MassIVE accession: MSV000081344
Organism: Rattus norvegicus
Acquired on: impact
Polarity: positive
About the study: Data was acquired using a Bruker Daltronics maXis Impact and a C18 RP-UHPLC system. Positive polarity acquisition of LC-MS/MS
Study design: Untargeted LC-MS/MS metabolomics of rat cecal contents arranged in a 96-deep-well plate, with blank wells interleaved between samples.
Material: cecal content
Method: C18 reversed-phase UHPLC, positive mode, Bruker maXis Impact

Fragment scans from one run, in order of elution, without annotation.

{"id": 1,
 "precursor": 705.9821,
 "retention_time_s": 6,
 "peak_list": [[582.0143, 34], [602.0212, 132], [603.0274, 39], [644.0120, 999], [645.0190, 157], [705.9772, 367]]}

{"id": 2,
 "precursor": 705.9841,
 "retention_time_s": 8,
 "peak_list": [[84.9609, 48], [602.0215, 306], [622.0316, 61], [637.9803, 48], [644.0114, 999], [645.0108, 105], [685.9743, 43], [705.9781, 436]]}

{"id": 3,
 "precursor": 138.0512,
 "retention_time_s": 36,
 "peak_list": [[82.0411, 273], [91.0566, 95], [92.0239, 97], [94.0407, 192], [105.0431, 65], [107.0497, 101], [110.0352, 737], [112.0449, 77], [119.0355, 999], [120.0340, 65], [121.0428, 78], [136.0644, 92], [138.0481, 77]]}

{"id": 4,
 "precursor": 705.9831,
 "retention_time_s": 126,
 "peak_list": [[86.0995, 62], [582.0316, 72], [602.0248, 175], [603.0156, 77], [622.0344, 68], [644.0112, 999], [645.0023, 68], [685.9752, 60], [705.9788, 450]]}

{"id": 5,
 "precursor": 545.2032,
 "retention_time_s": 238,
 "peak_list": [[164.0710, 36], [267.1207, 999], [268.1235, 132], [269.1299, 34], [301.0738, 909], [302.0750, 136], [303.0699, 42]]}

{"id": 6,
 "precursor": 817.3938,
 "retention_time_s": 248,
 "peak_list": [[102.0561, 52], [114.0562, 46], [228.1362, 92], [229.0817, 249], [230.1136, 86], [245.0765, 337], [298.1395, 40], [326.1729, 49], [330.1315, 108], [343.1986, 172], [344.1873, 51], [358.1244, 999], [359.1292, 185], [361.2084, 178], [429.1989, 73], [457.1949, 512], [458.1979, 122], [585.2554, 71], [668.2902, 41], [686.3038, 148], [687.3078, 39], [799.3798, 117]]}

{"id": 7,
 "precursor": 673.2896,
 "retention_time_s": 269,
 "peak_list": [[180.0994, 27], [289.1061, 77], [289.1512, 37], [305.1043, 28], [306.1733, 40], [307.1151, 124], [309.1682, 36], [343.1658, 276], [344.1741, 864], [345.1770, 178], [346.1774, 34], [389.2297, 152], [468.2471, 33], [469.2583, 199], [470.2609, 73], [548.2037, 201], [549.2066, 61], [550.2083, 29], [673.2888, 999]]}

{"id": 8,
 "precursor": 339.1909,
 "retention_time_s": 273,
 "peak_list": [[120.0833, 60], [126.0929, 34], [136.0764, 324], [146.0618, 44], [164.0708, 999], [165.0749, 83], [182.0816, 209]]}

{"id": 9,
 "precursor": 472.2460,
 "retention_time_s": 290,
 "peak_list": [[124.0766, 66], [168.0650, 83], [180.1026, 999], [181.1061, 121], [303.1709, 155], [304.1734, 31], [347.1600, 212], [348.1638, 54]]}

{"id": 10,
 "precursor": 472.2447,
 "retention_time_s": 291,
 "peak_list": [[124.0776, 38], [168.0663, 65], [180.1024, 999], [181.1062, 122], [303.1715, 138], [347.1602, 249], [348.1644, 53]]}

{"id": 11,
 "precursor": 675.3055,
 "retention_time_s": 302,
 "peak_list": [[84.0816, 39], [180.1022, 813], [181.1056, 144], [204.0311, 51], [295.1207, 46], [305.1889, 60], [314.1413, 36], [324.1083, 63], [327.1694, 74], [328.1795, 37], [335.1638, 49], [353.1748, 75], [383.0882, 43], [383.1278, 999], [384.1356, 189], [385.1234, 100], [470.2651, 191], [471.2741, 53], [500.2394, 47], [516.2317, 45], [518.2568, 45], [673.3853, 37]]}

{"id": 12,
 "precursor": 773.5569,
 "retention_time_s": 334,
 "peak_list": [[161.1335, 75], [175.1486, 46], [193.1221, 93], [247.1700, 42], [255.2114, 166], [256.2154, 37], [311.2370, 78], [329.2483, 999], [330.2514, 250], [331.2534, 35], [347.2600, 122], [348.2658, 42], [353.2463, 63], [355.2637, 224], [356.2676, 56], [371.2586, 43], [373.2743, 150], [374.2769, 37]]}

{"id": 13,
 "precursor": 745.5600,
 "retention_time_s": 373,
 "peak_list": [[135.1188, 46], [149.1324, 264], [161.1335, 46], [163.1494, 36], [177.1674, 32], [243.2130, 32], [257.2252, 57], [261.1872, 36], [275.2036, 31], [275.2365, 112], [299.2379, 65], [315.2321, 101], [317.2484, 619], [318.2521, 174], [333.2411, 119], [335.2587, 494], [336.2627, 114], [339.2679, 56], [353.2691, 78], [357.2798, 999], [358.2805, 159]]}

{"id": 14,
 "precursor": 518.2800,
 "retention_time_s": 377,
 "peak_list": [[395.2202, 93], [413.2367, 427], [414.2371, 97], [429.2261, 33], [431.2463, 663], [432.2566, 163], [433.2501, 39], [447.2318, 52], [449.2581, 999], [450.2634, 255], [451.2654, 66], [465.2520, 183], [466.2501, 56], [467.2680, 652], [468.2689, 184], [469.2712, 46], [485.2758, 62], [495.2626, 178], [496.2714, 41], [515.3044, 34], [515.3660, 72], [516.3712, 36]]}

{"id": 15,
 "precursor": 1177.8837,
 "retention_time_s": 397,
 "peak_list": [[339.2689, 46], [357.2795, 999], [358.2828, 255], [359.2859, 32], [375.2899, 195], [376.2933, 51], [785.5923, 149], [786.5958, 81]]}

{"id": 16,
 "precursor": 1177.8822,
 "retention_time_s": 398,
 "peak_list": [[339.2686, 49], [357.2798, 999], [358.2832, 259], [359.2859, 35], [375.2903, 187], [376.2936, 48], [785.5930, 129], [786.5968, 67]]}

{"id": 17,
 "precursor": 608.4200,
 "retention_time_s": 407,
 "peak_list": [[135.1167, 39], [140.0688, 53], [147.1169, 43], [247.1717, 38], [275.2015, 74], [357.2802, 999], [358.2812, 210], [412.2723, 35], [413.2396, 44], [421.2838, 32], [431.2484, 172], [432.2594, 40], [447.2441, 32], [449.2574, 472], [450.2598, 119], [465.2531, 34], [467.2687, 197], [468.2679, 42]]}

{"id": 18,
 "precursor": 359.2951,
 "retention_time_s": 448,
 "peak_list": [[81.0709, 180], [93.0709, 213], [95.0863, 407], [107.0860, 519], [109.1008, 353], [121.1014, 515], [123.1163, 155], [133.1013, 194], [135.1173, 999], [147.1176, 301], [149.1327, 874], [151.1134, 182], [159.1173, 140], [161.1336, 161], [163.1484, 330], [177.1275, 134], [177.1624, 135], [189.1642, 208], [195.1388, 276], [217.1960, 142], [249.1856, 161], [359.2929, 571]]}

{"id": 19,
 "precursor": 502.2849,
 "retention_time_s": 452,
 "peak_list": [[397.2402, 59], [415.2531, 146], [416.2530, 78], [433.2611, 532], [434.2647, 131], [451.2733, 999], [452.2741, 236], [453.2718, 35], [469.2879, 38], [499.3439, 34]]}

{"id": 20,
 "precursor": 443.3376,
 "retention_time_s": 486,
 "peak_list": [[95.0874, 51], [107.0853, 75], [121.1004, 120], [149.1329, 54], [161.1282, 58], [201.1662, 58], [443.3348, 999]]}

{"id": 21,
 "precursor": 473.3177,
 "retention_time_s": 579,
 "peak_list": [[249.0670, 271], [305.1300, 651], [306.1317, 76], [307.1100, 39], [361.1917, 999], [362.1969, 316], [363.1711, 46], [417.2542, 193], [418.2604, 80], [471.3306, 74], [473.3225, 72]]}

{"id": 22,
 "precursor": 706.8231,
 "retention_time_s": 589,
 "peak_list": [[117.0912, 236], [175.1331, 139], [186.1254, 172], [233.1747, 139], [371.2446, 133], [380.2470, 263], [380.7505, 123], [389.2544, 219], [409.2648, 269], [409.7748, 147], [438.2896, 345], [447.2925, 227], [467.3116, 256], [496.3347, 169], [505.3349, 327], [525.3503, 159], [563.3737, 231], [583.3955, 128], [621.4182, 136], [622.4143, 136], [679.4625, 150], [706.8207, 999]]}

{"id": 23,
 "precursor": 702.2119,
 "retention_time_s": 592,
 "peak_list": [[117.0917, 125], [167.0549, 135], [223.0646, 585], [224.0650, 141], [225.0430, 169], [285.0085, 258], [297.0839, 150], [299.0621, 670], [300.0625, 141], [355.0695, 999], [356.0701, 357], [357.0689, 204], [359.0296, 460], [360.0302, 144], [371.1019, 345], [372.1051, 193], [380.2455, 132], [389.2522, 139], [409.2677, 118], [429.0895, 260], [438.2857, 134], [698.9558, 118]]}

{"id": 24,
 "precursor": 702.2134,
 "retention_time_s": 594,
 "peak_list": [[167.0560, 100], [223.0642, 479], [224.0637, 86], [225.0431, 194], [281.0506, 120], [285.0103, 336], [297.0830, 127], [299.0622, 525], [300.0621, 167], [301.0600, 90], [355.0700, 999], [356.0724, 362], [357.0682, 195], [359.0280, 433], [360.0296, 145], [371.1018, 307], [372.1039, 96], [409.2679, 83], [429.0905, 221], [430.0911, 111], [445.1206, 92], [447.2921, 83]]}

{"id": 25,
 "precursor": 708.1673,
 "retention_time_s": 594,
 "peak_list": [[117.0922, 77], [225.0605, 51], [300.0604, 57], [301.0602, 56], [355.0678, 51], [356.0720, 107], [357.0660, 105], [358.0675, 100], [361.0280, 84], [380.2498, 60], [409.2694, 106], [431.0866, 48], [438.2894, 51], [447.2943, 54], [467.3102, 51], [467.8142, 47], [496.3369, 48], [621.4184, 69], [679.4551, 62], [706.1500, 659], [706.4838, 999], [708.1671, 332]]}

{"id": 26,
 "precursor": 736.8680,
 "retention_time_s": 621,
 "peak_list": [[99.0804, 642], [108.0865, 905], [157.1239, 652], [175.1315, 970], [233.1758, 844], [313.2001, 586], [389.2499, 853], [402.2571, 483], [409.2674, 638], [431.2757, 549], [433.2776, 999], [447.2916, 848], [467.3100, 689], [505.3389, 623], [525.3514, 816], [547.3611, 736], [549.3687, 521], [563.3788, 956], [607.3996, 483], [621.4153, 609], [679.4557, 572], [723.4880, 535]]}

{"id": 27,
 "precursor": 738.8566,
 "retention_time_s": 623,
 "peak_list": [[108.0882, 532], [115.0766, 490], [117.0898, 999], [175.1322, 872], [313.1963, 451], [389.2511, 513], [431.2860, 459], [431.7855, 540], [433.2706, 694], [438.2946, 544], [438.7925, 451], [447.2970, 949], [460.8096, 532], [467.3112, 563], [496.3346, 571], [525.8603, 486], [547.3641, 517], [549.3693, 528], [607.4114, 636], [665.4470, 632], [723.4931, 725], [735.4894, 567]]}

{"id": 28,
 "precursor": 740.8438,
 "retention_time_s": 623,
 "peak_list": [[117.0924, 203], [137.1070, 120], [175.1367, 81], [351.2242, 91], [409.2645, 76], [431.2790, 105], [433.2881, 90], [438.2857, 122], [447.2935, 126], [460.2997, 113], [467.3092, 97], [489.3163, 96], [518.3411, 166], [525.3535, 110], [547.8633, 92], [563.3807, 79], [576.8864, 97], [607.3961, 82], [621.4207, 150], [737.5042, 243], [738.5104, 110], [740.8423, 999]]}

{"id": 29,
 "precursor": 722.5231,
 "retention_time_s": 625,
 "peak_list": [[117.0898, 999], [157.1221, 571], [175.1336, 792], [186.1240, 568], [233.1749, 533], [371.2445, 430], [380.2482, 643], [389.2561, 596], [409.2682, 869], [438.2874, 883], [447.2890, 864], [467.3114, 947], [467.8177, 513], [496.3303, 822], [496.8322, 546], [505.3357, 571], [563.3755, 949], [564.3792, 433], [621.4205, 916], [622.4247, 430], [679.4600, 836], [680.4633, 521]]}

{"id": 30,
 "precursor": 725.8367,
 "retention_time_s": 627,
 "peak_list": [[99.0809, 72], [115.0769, 65], [117.0912, 164], [157.1066, 83], [175.1339, 150], [215.1450, 97], [233.1724, 73], [313.1953, 61], [380.2469, 118], [389.2523, 139], [409.2648, 94], [438.2884, 190], [447.2891, 103], [448.2999, 60], [467.3121, 121], [496.3289, 162], [505.3337, 92], [525.8486, 73], [563.3741, 105], [621.4190, 161], [679.4582, 128], [725.8334, 999]]}
